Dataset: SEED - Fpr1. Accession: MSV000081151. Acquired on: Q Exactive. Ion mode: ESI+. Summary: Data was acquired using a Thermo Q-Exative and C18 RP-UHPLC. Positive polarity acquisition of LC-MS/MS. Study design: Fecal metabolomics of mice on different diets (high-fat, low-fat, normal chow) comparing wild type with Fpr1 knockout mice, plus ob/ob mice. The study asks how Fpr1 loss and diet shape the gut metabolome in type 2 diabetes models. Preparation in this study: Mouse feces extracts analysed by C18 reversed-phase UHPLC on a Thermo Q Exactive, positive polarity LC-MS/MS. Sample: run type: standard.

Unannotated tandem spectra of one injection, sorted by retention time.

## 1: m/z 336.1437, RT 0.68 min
336.144 <100>
274.142 <3>
262.107 <13>
245.869 <3>
229.902 <3>

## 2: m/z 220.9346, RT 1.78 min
198.018 <39>
186.090 <9>
174.985 <5>
161.096 <4>
90.977 <100>

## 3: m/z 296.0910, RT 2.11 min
296.091 <100>
272.880 <12>
250.939 <37>
244.886 <15>
236.071 <4>
232.928 <64>
222.943 <4>
216.891 <6>
214.917 <5>
204.933 <14>
176.939 <7>
158.928 <4>
127.096 <3>
84.960 <6>
59.990 <3>

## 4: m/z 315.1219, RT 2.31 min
272.128 <18>
240.102 <30>
232.928 <6>
149.060 <100>
105.033 <14>

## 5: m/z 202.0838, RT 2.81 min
202.084 <100>
189.003 <15>
185.974 <5>
179.000 <5>
178.975 <10>
177.980 <14>
162.007 <14>
160.965 <10>
159.969 <26>
157.022 <5>
156.011 <10>
150.980 <13>
149.985 <30>
143.997 <4>
136.043 <15>
133.989 <4>
132.969 <24>
131.974 <62>
128.951 <10>
116.975 <12>
115.979 <14>
84.960 <12>

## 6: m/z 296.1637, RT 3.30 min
296.164 <52>
250.938 <50>
235.112 <10>
232.928 <100>
222.943 <8>
219.117 <8>
217.101 <10>
214.919 <14>
205.101 <17>
204.933 <19>
186.923 <8>
176.938 <10>
158.928 <4>
84.959 <17>

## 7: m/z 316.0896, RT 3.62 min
316.088 <15>
294.074 <5>
293.074 <100>
275.063 <13>
270.904 <5>
232.928 <13>
222.995 <5>
208.980 <7>
150.063 <16>
149.060 <94>
148.977 <19>
105.033 <15>

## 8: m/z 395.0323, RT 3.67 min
386.050 <10>
385.049 <100>
370.026 <10>
368.042 <6>
367.039 <86>
352.016 <6>
349.027 <9>

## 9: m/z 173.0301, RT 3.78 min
150.014 <100>
149.940 <30>
148.977 <24>
132.004 <19>
131.930 <10>
130.967 <9>
125.961 <4>
122.019 <59>
107.950 <4>
99.003 <9>
90.903 <10>
87.044 <10>

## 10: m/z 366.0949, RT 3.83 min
366.095 <100>
320.114 <2>
316.733 <1>
251.784 <1>
220.935 <2>
172.810 <2>
90.977 <13>
59.049 <2>

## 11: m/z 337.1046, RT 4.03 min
337.105 <100>
320.090 <7>
318.074 <4>
54.998 <3>

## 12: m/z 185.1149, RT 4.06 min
162.007 <24>
161.970 <5>
143.997 <17>
134.013 <5>
125.986 <5>
120.981 <8>
117.980 <16>
116.972 <9>
116.002 <4>
115.964 <5>
114.956 <6>
113.964 <7>
102.970 <20>
84.960 <100>

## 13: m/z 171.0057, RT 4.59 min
150.014 <100>
149.940 <28>
148.977 <16>
132.004 <20>
131.930 <12>
130.966 <6>
122.019 <53>
99.003 <7>
90.903 <10>
87.044 <14>

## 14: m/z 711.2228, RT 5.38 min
416.102 <30>
399.095 <11>
398.091 <100>
316.086 <14>

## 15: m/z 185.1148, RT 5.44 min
185.115 <7>
162.007 <24>
161.970 <7>
143.997 <17>
134.013 <5>
121.966 <11>
120.981 <8>
117.980 <28>
116.972 <17>
116.002 <4>
115.964 <9>
114.965 <6>
114.956 <8>
113.964 <11>
102.970 <19>
84.960 <100>

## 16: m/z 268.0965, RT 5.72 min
268.096 <100>
212.107 <7>
186.113 <23>
172.977 <27>
172.096 <18>
159.018 <3>
155.081 <4>
149.961 <4>
101.060 <15>
87.906 <4>
87.044 <14>

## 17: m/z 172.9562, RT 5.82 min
167.951 <5>
150.975 <7>
150.014 <100>
149.940 <61>
148.977 <27>
132.004 <21>
131.930 <23>
130.966 <7>
122.019 <67>
99.003 <11>
90.903 <20>
87.044 <29>

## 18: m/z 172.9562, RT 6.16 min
167.951 <6>
150.975 <6>
150.014 <100>
149.940 <71>
148.977 <34>
132.004 <20>
131.930 <25>
130.966 <7>
129.031 <5>
125.961 <4>
122.019 <60>
99.003 <9>
90.903 <27>
87.044 <37>

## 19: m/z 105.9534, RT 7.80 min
88.075 <11>
64.928 <100>
64.016 <40>

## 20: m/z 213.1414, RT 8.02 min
213.142 <42>
195.132 <8>
172.957 <9>
167.951 <5>
149.940 <100>
148.944 <8>
145.043 <12>
131.930 <48>
130.933 <5>
129.048 <10>
90.903 <10>

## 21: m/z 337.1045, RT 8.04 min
337.103 <100>
231.278 <4>
184.889 <8>
150.974 <4>
90.977 <6>
83.086 <4>
82.945 <8>
81.070 <4>
80.948 <7>

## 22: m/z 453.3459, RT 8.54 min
453.346 <100>
441.048 <6>
415.402 <5>
374.198 <6>
184.889 <10>
158.964 <7>
90.977 <20>
89.060 <12>
80.948 <24>

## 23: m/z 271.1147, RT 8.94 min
271.115 <100>
230.140 <5>
189.113 <4>
185.889 <5>
184.889 <55>
183.789 <3>
162.998 <3>
135.003 <48>
124.087 <4>
109.925 <3>
57.070 <2>

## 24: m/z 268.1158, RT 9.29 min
268.116 <11>
186.113 <52>
172.097 <37>
158.964 <27>
132.987 <10>
101.060 <29>
90.977 <100>
87.044 <24>

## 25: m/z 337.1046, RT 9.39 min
337.101 <100>
184.980 <17>
184.889 <78>
158.964 <10>
132.987 <11>
115.065 <7>
90.977 <41>
64.978 <6>
62.928 <6>
